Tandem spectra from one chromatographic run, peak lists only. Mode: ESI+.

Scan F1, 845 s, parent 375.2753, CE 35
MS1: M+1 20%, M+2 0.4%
strong (>30%): 261.202 317.257
medium (5-30%): 260.259 289.300

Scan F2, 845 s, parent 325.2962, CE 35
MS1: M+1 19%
strong (>30%): 196.176 266.249
medium (5-30%): 238.263

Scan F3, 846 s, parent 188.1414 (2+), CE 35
strong (>30%): 107.067 126.121 145.963 167.979 210.220 232.224 302.223 316.197
medium (5-30%): 58.035 59.048 60.057 108.059 115.012 138.480 147.229 158.825 159.879 168.849 176.752 179.697 180.629 211.237 217.235 233.159 303.224 304.408 317.202 318.322

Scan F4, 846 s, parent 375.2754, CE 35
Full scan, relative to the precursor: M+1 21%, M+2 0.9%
strong (>30%): 260.215 316.205
medium (5-30%): 288.306

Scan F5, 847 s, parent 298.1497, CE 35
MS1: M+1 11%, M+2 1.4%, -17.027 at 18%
strong (>30%): 119.005 280.829
medium (5-30%): 101.075 280.040
weak (<5%): 278.918 282.052

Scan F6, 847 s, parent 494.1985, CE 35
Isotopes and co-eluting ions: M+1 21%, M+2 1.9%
strong (>30%): 476.138
medium (5-30%): 291.140 329.222 347.090

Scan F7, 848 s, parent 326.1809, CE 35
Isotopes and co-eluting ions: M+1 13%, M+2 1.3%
strong (>30%): 196.180 266.186
medium (5-30%): 197.202 267.255

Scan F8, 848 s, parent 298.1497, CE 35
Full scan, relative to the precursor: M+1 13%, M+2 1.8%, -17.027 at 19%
strong (>30%): 118.940 280.724
medium (5-30%): 101.048 279.748
weak (<5%): 180.070

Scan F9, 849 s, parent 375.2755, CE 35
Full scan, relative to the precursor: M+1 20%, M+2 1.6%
strong (>30%): 260.224 316.228
medium (5-30%): 288.321

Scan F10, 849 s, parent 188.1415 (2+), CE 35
strong (>30%): 107.062 126.208 210.193 232.213 302.232 316.228 317.247
medium (5-30%): 58.032 59.088 60.065 108.168 158.728 179.764 211.229 217.211 218.185 303.262 304.265 318.372
weak (<5%): 72.106 138.212 160.233 168.173 193.186 233.317 234.265 260.235

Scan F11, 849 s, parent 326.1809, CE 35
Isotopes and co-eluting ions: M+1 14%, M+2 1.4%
strong (>30%): 196.148 266.258
medium (5-30%): 238.296
weak (<5%): 146.959 308.229

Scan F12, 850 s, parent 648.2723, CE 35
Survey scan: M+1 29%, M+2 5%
strong (>30%): 320.228 463.217
medium (5-30%): 191.131 302.150 329.066 630.209
weak (<5%): 257.057 301.261 445.265 458.077

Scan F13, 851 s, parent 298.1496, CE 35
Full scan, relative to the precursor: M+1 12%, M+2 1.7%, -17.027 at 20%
strong (>30%): 118.931 280.809
medium (5-30%): 100.987 279.318 280.156
weak (<5%): 180.178

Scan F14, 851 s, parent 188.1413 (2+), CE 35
strong (>30%): 107.088 126.163 210.179 232.204 302.209 316.273
medium (5-30%): 58.071 59.074 60.017 108.062 211.225 217.233 218.243 233.312 260.254 303.254 304.401 317.222 318.265
weak (<5%): 72.081 160.073 179.752 234.337

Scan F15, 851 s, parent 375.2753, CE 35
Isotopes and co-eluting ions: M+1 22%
strong (>30%): 260.223 316.230
medium (5-30%): 288.312

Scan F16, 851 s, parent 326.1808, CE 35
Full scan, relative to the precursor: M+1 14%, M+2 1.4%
strong (>30%): 196.226 266.280
medium (5-30%): 238.262 267.286

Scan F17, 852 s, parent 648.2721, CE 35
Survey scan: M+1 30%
strong (>30%): 320.201 463.222
medium (5-30%): 191.151 302.275 329.159 445.176 630.306
weak (<5%): 301.102 427.290 458.091

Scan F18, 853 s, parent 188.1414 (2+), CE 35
strong (>30%): 107.114 126.174 167.947 210.121 232.215 302.215 316.289
medium (5-30%): 58.036 59.062 60.074 108.144 115.022 138.570 145.938 168.821 176.885 211.356 217.177 233.230 303.221 304.312 317.192 318.244
weak (<5%): 143.040 160.038 164.045 179.675 218.263

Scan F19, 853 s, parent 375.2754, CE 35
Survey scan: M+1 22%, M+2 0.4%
strong (>30%): 260.220 316.205
medium (5-30%): 288.288

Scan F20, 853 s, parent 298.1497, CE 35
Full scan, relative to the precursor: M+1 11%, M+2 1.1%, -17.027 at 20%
strong (>30%): 118.922 280.765
medium (5-30%): 100.976 280.000
weak (<5%): 279.317 282.241

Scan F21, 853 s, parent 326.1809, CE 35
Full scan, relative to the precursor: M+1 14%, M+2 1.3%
strong (>30%): 196.186 266.263
medium (5-30%): 238.253

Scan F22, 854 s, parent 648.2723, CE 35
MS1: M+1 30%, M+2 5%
strong (>30%): 320.198 463.152
medium (5-30%): 191.105 302.180 329.070 630.041
weak (<5%): 257.263 301.123 427.267 445.342 458.164

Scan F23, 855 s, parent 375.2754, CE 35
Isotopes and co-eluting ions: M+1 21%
strong (>30%): 260.215 316.255
medium (5-30%): 261.162 288.228 317.228

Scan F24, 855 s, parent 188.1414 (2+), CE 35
strong (>30%): 107.052 126.081 210.205 232.251 302.221 316.297 317.234
medium (5-30%): 58.093 59.098 60.142 108.144 211.278 217.227 218.241 233.238 274.305 303.281 304.456 318.289
weak (<5%): 72.089 147.066 154.245 158.804 160.127 170.042 193.255 234.249 260.311

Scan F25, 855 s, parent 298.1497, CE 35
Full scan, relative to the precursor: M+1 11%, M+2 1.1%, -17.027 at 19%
strong (>30%): 119.012 280.729
medium (5-30%): 101.054 279.326 280.118 282.031
weak (<5%): 166.179 256.859

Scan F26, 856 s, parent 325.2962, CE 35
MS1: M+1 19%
strong (>30%): 196.152 266.242
medium (5-30%): 238.249

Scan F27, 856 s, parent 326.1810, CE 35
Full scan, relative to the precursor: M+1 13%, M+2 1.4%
strong (>30%): 196.163 266.221 267.261
medium (5-30%): 197.245 238.241
weak (<5%): 239.297

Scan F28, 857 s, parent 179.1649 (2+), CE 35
strong (>30%): 170.760
medium (5-30%): 149.764 269.224 286.295
weak (<5%): 137.051 171.752 241.290 270.196

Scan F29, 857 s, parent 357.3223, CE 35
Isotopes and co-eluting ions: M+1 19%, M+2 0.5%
strong (>30%): 241.232 269.222 298.240
medium (5-30%): 182.202 209.930 211.168 212.198 281.282
weak (<5%): 227.193 280.344

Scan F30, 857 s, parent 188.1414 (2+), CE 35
strong (>30%): 107.063 126.099 210.184 232.184 302.228 316.213
medium (5-30%): 58.030 59.063 60.085 146.996 160.116 170.028 211.248 217.149 233.243 274.249 303.308 304.418 317.270 318.308
weak (<5%): 108.133 142.106 146.043 158.565 171.139 179.706 218.108 260.212

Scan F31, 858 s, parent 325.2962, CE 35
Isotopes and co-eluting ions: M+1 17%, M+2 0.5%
strong (>30%): 196.181 266.281
medium (5-30%): 238.297

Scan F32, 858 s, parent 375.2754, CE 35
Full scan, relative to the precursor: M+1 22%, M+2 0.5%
strong (>30%): 260.188 316.201
medium (5-30%): 288.285

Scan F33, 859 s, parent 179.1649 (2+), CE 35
strong (>30%): 170.754
medium (5-30%): 149.740 269.193 286.296
weak (<5%): 55.102 171.867 241.281 270.257 287.388

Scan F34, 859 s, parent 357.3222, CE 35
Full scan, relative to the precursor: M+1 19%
strong (>30%): 241.268 269.190 298.340
medium (5-30%): 114.117 182.102 209.892 211.233
weak (<5%): 126.072 141.119 185.198 227.166 228.228 270.292

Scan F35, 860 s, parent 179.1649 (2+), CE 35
strong (>30%): 170.794
medium (5-30%): 149.761 269.201 286.300

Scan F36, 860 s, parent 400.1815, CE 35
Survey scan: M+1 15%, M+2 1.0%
strong (>30%): 231.113 336.885
medium (5-30%): 197.147 213.033 301.026 318.980 354.738 364.215
weak (<5%): 127.099 193.058 215.005 248.854 268.213 275.170 319.986 364.945 382.320 383.142

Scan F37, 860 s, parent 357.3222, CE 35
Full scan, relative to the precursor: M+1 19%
strong (>30%): 270.271 299.313
medium (5-30%): 114.141 115.138 183.173 211.141 212.251 281.342 282.241 298.248
weak (<5%): 141.056 202.229 210.191 213.255 227.246 340.152

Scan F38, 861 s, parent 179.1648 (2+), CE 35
strong (>30%): 170.763
medium (5-30%): 149.724 269.191 286.280
weak (<5%): 55.004 171.796 241.233 270.272

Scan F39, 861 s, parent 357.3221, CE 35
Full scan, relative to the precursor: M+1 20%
strong (>30%): 241.261 269.192 298.262
medium (5-30%): 114.138 182.195 210.210 211.192 281.247
weak (<5%): 141.088 185.214 212.158 227.190 228.265 280.326

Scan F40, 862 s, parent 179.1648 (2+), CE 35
strong (>30%): 170.770
medium (5-30%): 149.733 269.172 286.289
weak (<5%): 241.311

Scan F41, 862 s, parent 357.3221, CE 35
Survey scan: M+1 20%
strong (>30%): 242.237 270.231 299.300
medium (5-30%): 211.237 212.226 228.286 269.275 281.290 298.231
weak (<5%): 141.129 182.147 183.205 210.082 227.178 271.172 340.068

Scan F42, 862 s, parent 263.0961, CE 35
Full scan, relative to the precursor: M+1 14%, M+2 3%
strong (>30%): 149.086 232.100 233.134 245.110 263.096
medium (5-30%): 115.068 199.117 200.212 222.112 234.147 246.181
weak (<5%): 122.142 150.142 187.194 212.157 216.206 229.160 230.240

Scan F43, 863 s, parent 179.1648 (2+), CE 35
strong (>30%): 170.816
medium (5-30%): 149.685 269.233 286.222
weak (<5%): 55.126 171.854 241.303 270.196 287.320

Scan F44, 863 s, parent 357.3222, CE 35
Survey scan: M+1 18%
strong (>30%): 241.284 269.184 298.310
medium (5-30%): 114.109 182.101 210.260 281.240
weak (<5%): 141.136 185.228 211.088 212.203 227.165

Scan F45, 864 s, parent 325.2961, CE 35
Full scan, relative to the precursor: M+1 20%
strong (>30%): 266.234
medium (5-30%): 210.203 238.275
weak (<5%): 196.127

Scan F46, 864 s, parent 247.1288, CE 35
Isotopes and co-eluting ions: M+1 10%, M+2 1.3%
strong (>30%): 118.073 230.105
medium (5-30%): 72.091 184.115 229.153

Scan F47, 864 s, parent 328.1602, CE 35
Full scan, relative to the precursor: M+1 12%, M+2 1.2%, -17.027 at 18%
strong (>30%): 149.033 268.299 310.718
medium (5-30%): 103.110 211.224 212.176 267.306
weak (<5%): 240.255 269.192 286.815

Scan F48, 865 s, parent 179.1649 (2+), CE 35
strong (>30%): 170.797
medium (5-30%): 149.771 269.178 286.317
weak (<5%): 55.159 171.761 241.314

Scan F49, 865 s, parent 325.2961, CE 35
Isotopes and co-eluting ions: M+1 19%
strong (>30%): 266.202
medium (5-30%): 210.235 238.285

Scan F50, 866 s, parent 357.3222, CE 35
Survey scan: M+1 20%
strong (>30%): 241.223 269.189 298.251
medium (5-30%): 114.087 182.186 210.113 227.101 281.342
weak (<5%): 202.211 211.173 270.307

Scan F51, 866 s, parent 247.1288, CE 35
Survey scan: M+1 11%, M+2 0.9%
strong (>30%): 118.108 230.120
medium (5-30%): 72.062 184.139 229.139

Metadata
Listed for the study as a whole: Physcomitrium patens, blank sample
MS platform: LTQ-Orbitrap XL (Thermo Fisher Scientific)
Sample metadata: strain: Gransden; treatment: 34S treatment; tissue: gametophore; organism: Physcomitrium patens
Dataset: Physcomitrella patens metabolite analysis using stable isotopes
